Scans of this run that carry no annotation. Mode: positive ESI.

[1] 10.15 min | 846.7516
strong (>30%): 575.4960 547.4656 549.4811 846.7432 573.4812 601.5122
medium (5-30%): 829.7203 603.5280
weak (<5%): 844.0364 263.2358 811.7096 577.5117 237.2203

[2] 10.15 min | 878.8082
strong (>30%): 575.4976 547.4673 549.4830 573.4826 601.5132
weak (<5%): 603.5273 829.7182 846.7434

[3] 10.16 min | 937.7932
strong (>30%): 908.7620 937.7877 878.7213
medium (5-30%): 563.4980 59.0626 575.4986 891.7332
weak (<5%): 561.4834 589.5115 649.5113 587.4972 609.4821

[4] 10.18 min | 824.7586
strong (>30%): 525.4971 551.4664 552.4960 549.5012 522.4521 122.1078
medium (5-30%): 550.5339 184.0668 81.0763

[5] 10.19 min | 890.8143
strong (>30%): 884.7656 890.8044
medium (5-30%): 587.5005 577.5157 88.1129 599.4995 867.7369 589.5162 585.4858 603.5289 825.6870
weak (<5%): 575.5001 601.5177 866.8246 597.4842 579.5307 873.7458

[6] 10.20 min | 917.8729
strong (>30%): 88.1135
medium (5-30%): 603.5305 604.5328 89.1162 601.5151
weak (<5%): 890.7985 605.5455 900.7698 606.5508

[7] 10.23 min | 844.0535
strong (>30%): 808.7332 549.4844
medium (5-30%): 509.4533 535.4689 563.5005 537.4831 523.4705 808.5798 577.5142

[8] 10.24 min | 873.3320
strong (>30%): 575.4965 599.4978 576.5008 573.4829 601.5139 856.7392 600.5021 574.4868 602.5174
medium (5-30%): 855.7377 577.5143 578.5181 263.2362 838.7311
weak (<5%): 870.9684 313.2726

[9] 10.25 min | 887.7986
strong (>30%): 576.5035 575.5000 600.5032 599.4996 574.4875 602.5181
medium (5-30%): 573.4842 601.5148 578.5168 856.7405 577.5150
weak (<5%): 263.2364 59.0626 873.7646

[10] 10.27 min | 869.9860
strong (>30%): 549.4866 575.4954 853.7313 597.4923 599.5033
medium (5-30%): 835.7173 782.5812 184.0742 163.1499 269.2196 577.5435 203.1880 261.2177 159.1225 571.4595 131.0850
weak (<5%): 313.2776 161.1308

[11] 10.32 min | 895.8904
strong (>30%): 834.7499 575.4986
medium (5-30%): 561.4841 537.4839 535.4692 563.5002 577.5157 549.4847 551.5008 623.4995 589.5143

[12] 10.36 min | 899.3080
strong (>30%): 599.4998 601.5153 600.5041 602.5190 882.7567 577.5156 578.5192 626.5190
medium (5-30%): 575.5004 625.5154 603.5312 604.5349 576.5037 881.7529 860.7642 339.2884 864.7457 287.2362 563.4999 561.4843 313.2726 896.8972

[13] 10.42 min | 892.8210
strong (>30%): 886.7808
medium (5-30%): 589.5167 587.5015 892.8261 601.5161 599.5006 869.7546 868.8416
weak (<5%): 591.5324 577.5158 88.1134 878.7919

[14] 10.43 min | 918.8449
strong (>30%): 613.8892 614.8938 918.8419
medium (5-30%): 88.1138 886.7781 612.8811
weak (<5%): 892.8228 615.8945

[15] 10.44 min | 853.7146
strong (>30%): 369.3516 853.7228
medium (5-30%): 688.5978 575.5001

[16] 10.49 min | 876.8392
strong (>30%): 577.5078 603.5228 576.5027 602.5186 578.5179 579.5212
medium (5-30%): 575.5001 859.7607 601.5159 605.5375 604.5350
weak (<5%): 873.9743 841.7496

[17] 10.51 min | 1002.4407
strong (>30%): 958.8719
medium (5-30%): 880.7388 1002.4382 941.8191
weak (<5%): 102.1282 958.7813

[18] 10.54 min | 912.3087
strong (>30%): 905.7525
medium (5-30%): 912.3098
weak (<5%): 608.8566 609.8621 607.8505

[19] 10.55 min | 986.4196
strong (>30%): 970.8734 984.8887
medium (5-30%): 986.4102 905.7507 912.3110
weak (<5%): 912.7932 88.1130 102.1284

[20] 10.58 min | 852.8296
strong (>30%): 579.5214 578.5189 553.5065 552.5037 551.5002 577.5168
medium (5-30%): 824.7650
weak (<5%): 835.7607

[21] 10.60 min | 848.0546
strong (>30%): 760.5587 575.4965 551.4914 577.5302 549.4769 549.4997
medium (5-30%): 575.5134 551.5082 135.1133

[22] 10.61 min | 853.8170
strong (>30%): 577.5159 551.5010 579.5229 580.5263
medium (5-30%): 553.5070 578.5193 554.5103 552.5042
weak (<5%): 850.7813

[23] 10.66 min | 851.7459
strong (>30%): 578.5183 552.5036 577.5156 551.5005

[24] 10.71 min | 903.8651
strong (>30%): 604.5333 603.5300
medium (5-30%): 602.5202 606.5493 601.5161 605.5484 886.7893 630.5508 578.5198
weak (<5%): 629.5466 900.9165 577.5157

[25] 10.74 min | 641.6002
strong (>30%): 370.3538 369.3495
medium (5-30%): 641.5997 161.1316
weak (<5%): 147.1170 135.1167

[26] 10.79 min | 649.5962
strong (>30%): 371.3568 649.5886 369.3500
medium (5-30%): 361.3089
weak (<5%): 373.3075

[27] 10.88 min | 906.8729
strong (>30%): 607.5540 606.5502 605.5410 604.5352
medium (5-30%): 633.5728 603.5314 883.7665 577.5155 579.5236 632.5659 578.5195 889.8060
weak (<5%): 903.9258

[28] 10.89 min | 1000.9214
strong (>30%): 936.8027 936.8869 1000.9180
medium (5-30%): 88.1128

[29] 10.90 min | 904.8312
strong (>30%): 904.8222 605.5437 603.5290
medium (5-30%): 631.5609 579.5269 577.5149 607.5579
weak (<5%): 887.7988 901.9179

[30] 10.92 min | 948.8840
strong (>30%): 930.8401 631.5611 948.8846 603.5293
medium (5-30%): 633.5757 629.5452 601.5140 605.5446 88.1127 657.5775
weak (<5%): 913.8106

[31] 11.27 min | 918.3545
strong (>30%): 850.7819 918.3484 577.5170 613.8898 551.5010
medium (5-30%): 614.8904
weak (<5%): 612.8810 786.5984

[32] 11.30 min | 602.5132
strong (>30%): 149.0228 391.2776 602.5120 436.3380 88.1140
medium (5-30%): 130.1576 167.0330 191.0910
weak (<5%): 191.0679 436.3615 209.0831

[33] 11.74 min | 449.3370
strong (>30%): 383.3291
medium (5-30%): 59.0625 449.3376

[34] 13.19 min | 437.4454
strong (>30%): 392.2845 149.0226 150.0267
medium (5-30%): 437.4430 88.1127 167.0326 280.1632 350.3411 168.0361 209.0827 210.0865 377.2436 377.2093 335.0345
weak (<5%): 391.2850 191.0697 279.1579 402.3322 377.2189 350.2236

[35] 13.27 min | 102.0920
strong (>30%): 60.0468 60.0832 102.0915
medium (5-30%): 58.0674
weak (<5%): 74.0976

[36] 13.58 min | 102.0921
strong (>30%): 60.0469 60.0832 102.0918
medium (5-30%): 58.0675
weak (<5%): 74.0977

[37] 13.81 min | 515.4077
strong (>30%): 515.4124 143.0157 329.2142
medium (5-30%): 455.2181 178.9616 260.9642 342.9707 125.1071 161.0270 55.0209
weak (<5%): 88.1133 102.1297 342.9618 414.2584 414.2756

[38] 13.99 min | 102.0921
strong (>30%): 60.0468 60.0832 102.0916
medium (5-30%): 58.0675
weak (<5%): 74.0979

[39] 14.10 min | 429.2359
strong (>30%): 429.2398
medium (5-30%): 383.3285 165.0901
weak (<5%): 371.1634 177.0938 384.3327 205.1166 137.0946 88.1149 59.0619

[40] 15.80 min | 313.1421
strong (>30%): 149.0223 313.1422
medium (5-30%): 226.9870 205.0851 91.0553 144.9837 296.1937 209.0815 191.0685 62.9833

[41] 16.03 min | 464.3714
strong (>30%): 464.3704 74.0978
medium (5-30%): 149.0223 171.1375
weak (<5%): 447.3466 447.1019 88.1130 429.3755 391.2878 167.0350 447.3329

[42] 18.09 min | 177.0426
strong (>30%): 177.0405 98.9757 56.9672 119.0899 116.9856
medium (5-30%): 134.9924 149.0242 159.1098 141.0683 56.9784 117.0016 134.0953 121.0302 118.0842 148.1090 119.1020 98.9818 71.9564 58.9651
weak (<5%): 153.0018 134.1022 119.0247

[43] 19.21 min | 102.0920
strong (>30%): 60.0461
medium (5-30%): 60.0828 102.0915

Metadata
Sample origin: Homo sapiens
Study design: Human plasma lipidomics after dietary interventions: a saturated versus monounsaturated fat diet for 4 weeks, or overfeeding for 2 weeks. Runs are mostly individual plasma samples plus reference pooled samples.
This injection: material: plasma
Dataset: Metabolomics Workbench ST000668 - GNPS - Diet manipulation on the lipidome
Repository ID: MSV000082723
